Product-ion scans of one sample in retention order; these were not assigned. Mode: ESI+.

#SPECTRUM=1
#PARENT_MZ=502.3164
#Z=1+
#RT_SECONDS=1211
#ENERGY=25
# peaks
88.113|100
97.329|11
97.481|12
459.127|13

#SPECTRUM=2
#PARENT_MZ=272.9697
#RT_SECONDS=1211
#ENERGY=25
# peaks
96.064|36
157.979|33
178.782|34
213.012|42
272.970|100

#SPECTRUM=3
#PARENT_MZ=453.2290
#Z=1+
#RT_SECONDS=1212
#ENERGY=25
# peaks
102.128|100

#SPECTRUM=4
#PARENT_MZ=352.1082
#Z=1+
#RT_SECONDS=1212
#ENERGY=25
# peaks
102.128|100

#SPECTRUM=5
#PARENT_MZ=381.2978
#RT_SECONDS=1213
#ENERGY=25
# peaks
79.160|22
97.481|20
121.763|17
165.292|18
180.826|18
192.463|15
344.523|17
381.298|100

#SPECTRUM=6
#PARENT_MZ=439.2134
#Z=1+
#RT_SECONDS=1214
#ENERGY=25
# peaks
88.113|37
102.128|100

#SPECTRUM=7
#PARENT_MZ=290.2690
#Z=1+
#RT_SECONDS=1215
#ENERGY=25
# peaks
122.082|4
180.226|4
242.248|15
290.267|100

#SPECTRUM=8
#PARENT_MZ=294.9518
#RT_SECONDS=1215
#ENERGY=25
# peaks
82.081|4
90.977|4
122.960|4
249.222|4
294.952|100

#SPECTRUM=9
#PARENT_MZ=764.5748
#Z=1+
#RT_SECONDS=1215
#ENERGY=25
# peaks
102.128|100

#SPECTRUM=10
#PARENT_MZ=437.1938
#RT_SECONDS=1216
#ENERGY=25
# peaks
116.147|5
125.894|5
142.021|4
223.093|5
437.193|100

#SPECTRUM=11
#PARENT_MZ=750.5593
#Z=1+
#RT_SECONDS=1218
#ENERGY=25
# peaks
88.076|3
88.113|100
109.073|3
390.394|3
564.147|3

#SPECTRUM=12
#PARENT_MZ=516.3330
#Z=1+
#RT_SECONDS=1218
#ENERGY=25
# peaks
81.093|14
102.128|100
138.817|12
173.205|12

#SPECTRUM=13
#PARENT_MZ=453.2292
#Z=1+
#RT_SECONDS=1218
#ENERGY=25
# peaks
102.128|100

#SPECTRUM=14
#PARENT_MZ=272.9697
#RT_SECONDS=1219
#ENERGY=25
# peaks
90.977|26
189.112|38
201.924|28
255.251|43
272.970|100

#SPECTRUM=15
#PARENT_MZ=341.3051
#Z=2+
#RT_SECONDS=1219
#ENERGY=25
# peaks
95.086|58
97.481|72
106.647|44
124.422|36
141.090|46
201.829|36
208.033|42
215.476|45
224.537|47
259.384|45
299.260|100
333.048|45
341.306|90
393.827|44
657.203|47

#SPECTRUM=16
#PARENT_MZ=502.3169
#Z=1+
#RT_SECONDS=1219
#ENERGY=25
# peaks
88.113|100
97.478|13
97.485|16
106.442|9
117.505|9
125.346|10
319.331|9
326.176|9
370.635|11

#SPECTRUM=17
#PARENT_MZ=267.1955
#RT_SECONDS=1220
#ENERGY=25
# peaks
80.949|56
81.071|31
82.946|28
248.207|34
249.184|40
267.196|100

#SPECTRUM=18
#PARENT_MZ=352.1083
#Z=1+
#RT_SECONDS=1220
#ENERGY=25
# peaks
102.128|100

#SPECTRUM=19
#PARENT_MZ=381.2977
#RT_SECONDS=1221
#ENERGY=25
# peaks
114.012|20
164.798|20
258.267|20
324.134|19
381.297|100

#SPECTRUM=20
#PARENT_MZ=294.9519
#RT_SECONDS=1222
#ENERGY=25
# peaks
112.148|4
134.837|4
145.104|4
158.964|6
164.068|4
202.128|5
277.217|11
294.952|100

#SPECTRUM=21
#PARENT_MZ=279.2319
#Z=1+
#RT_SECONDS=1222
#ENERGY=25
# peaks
80.949|33
81.071|23
83.087|15
93.070|21
95.086|35
105.070|14
107.086|17
109.102|19
121.102|28
135.080|15
149.024|33
243.212|18
261.221|30
279.232|100

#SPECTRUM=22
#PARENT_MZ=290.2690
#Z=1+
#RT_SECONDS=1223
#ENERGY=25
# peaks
109.350|4
109.805|3
132.514|4
150.486|4
242.247|16
290.268|100

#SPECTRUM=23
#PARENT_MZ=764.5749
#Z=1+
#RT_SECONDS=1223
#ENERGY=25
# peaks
102.128|100

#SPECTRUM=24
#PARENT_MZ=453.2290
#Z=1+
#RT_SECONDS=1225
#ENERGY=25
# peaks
102.128|100

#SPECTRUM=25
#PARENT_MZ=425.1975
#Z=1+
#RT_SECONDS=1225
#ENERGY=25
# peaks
81.247|8
87.714|8
88.113|100
89.684|6
94.827|6
97.481|10
102.128|43
142.235|7
345.893|7

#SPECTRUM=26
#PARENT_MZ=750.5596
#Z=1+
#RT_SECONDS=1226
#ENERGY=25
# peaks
88.113|100
216.923|11
226.951|6

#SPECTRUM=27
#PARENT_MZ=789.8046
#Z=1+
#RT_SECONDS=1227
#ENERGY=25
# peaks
84.082|1
123.092|25
127.124|1
194.129|2
207.161|7
208.145|5
225.171|7
268.213|5
336.052|1
522.597|3
548.612|3
565.640|10
715.720|6
719.749|1
789.804|100

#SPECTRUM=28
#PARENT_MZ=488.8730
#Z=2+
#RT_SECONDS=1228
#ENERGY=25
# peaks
80.948|20
90.977|27
97.484|30
109.415|13
156.044|17
158.964|38
198.957|20
216.923|100
226.951|97
347.167|19

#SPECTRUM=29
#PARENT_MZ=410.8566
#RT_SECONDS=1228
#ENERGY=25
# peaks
80.948|100
216.922|84
401.890|26

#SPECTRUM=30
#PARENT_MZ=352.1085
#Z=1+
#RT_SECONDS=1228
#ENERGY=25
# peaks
102.128|100

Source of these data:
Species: Homo sapiens
Instrument: Thermo Q Exactive Orbitrap
Sample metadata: a blank or control run
Method: positive ion mode
Extract: methanol-chloroform lipid extraction
Medium: DMEM with 10% fetal bovine serum
Genotype: control shRNA (shNC)
Strain: RCC4
Material: renal cancer cells
Data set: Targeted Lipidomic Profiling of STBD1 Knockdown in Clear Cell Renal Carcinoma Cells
